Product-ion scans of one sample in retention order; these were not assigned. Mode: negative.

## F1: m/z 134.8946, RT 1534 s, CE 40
strong (>30%): 134.8948
weak (<5%): 56.6286 57.4000 64.7368 74.2249 75.2565

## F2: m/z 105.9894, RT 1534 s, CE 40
strong (>30%): 59.9964 78.9588
medium (5-30%): 56.8073 63.4204 68.9586 98.5813

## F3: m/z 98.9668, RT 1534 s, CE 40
strong (>30%): 60.3601 64.7179 67.9647 74.0756

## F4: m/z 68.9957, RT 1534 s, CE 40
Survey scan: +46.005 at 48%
strong (>30%): 68.9957
medium (5-30%): 59.0807 62.4246

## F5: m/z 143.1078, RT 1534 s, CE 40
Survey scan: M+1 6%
strong (>30%): 56.4272 90.5615

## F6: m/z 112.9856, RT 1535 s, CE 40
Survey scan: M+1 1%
strong (>30%): 68.9958
medium (5-30%): 112.9850
weak (<5%): 67.7434 85.2277

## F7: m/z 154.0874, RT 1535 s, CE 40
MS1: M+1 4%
strong (>30%): 85.0044 127.0262 154.0875
medium (5-30%): 61.9882 66.0097 88.0004 102.0310 110.0612
weak (<5%): 127.0759 145.0571

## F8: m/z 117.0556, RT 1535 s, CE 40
strong (>30%): 99.9258

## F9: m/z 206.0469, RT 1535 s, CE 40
strong (>30%): 166.0545
medium (5-30%): 79.9576 88.0345 138.8799
weak (<5%): 91.9614 125.9299

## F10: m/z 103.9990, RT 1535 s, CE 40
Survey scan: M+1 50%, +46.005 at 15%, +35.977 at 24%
strong (>30%): 51.4482 60.4122 69.3128 99.2968

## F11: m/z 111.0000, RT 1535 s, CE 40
strong (>30%): 65.9985 111.0002

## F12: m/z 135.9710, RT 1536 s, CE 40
strong (>30%): 135.9714
medium (5-30%): 55.0097 68.0380 109.9420

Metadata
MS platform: Thermo Q Exactive HF-X Orbitrap
Run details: run type: pooled QC; method: negative ion data-dependent MS/MS; chromatography: HILIC; SeQuant ZIC- pHILIC (150 x 2.1mm,5um); material: Blood (serum)
Data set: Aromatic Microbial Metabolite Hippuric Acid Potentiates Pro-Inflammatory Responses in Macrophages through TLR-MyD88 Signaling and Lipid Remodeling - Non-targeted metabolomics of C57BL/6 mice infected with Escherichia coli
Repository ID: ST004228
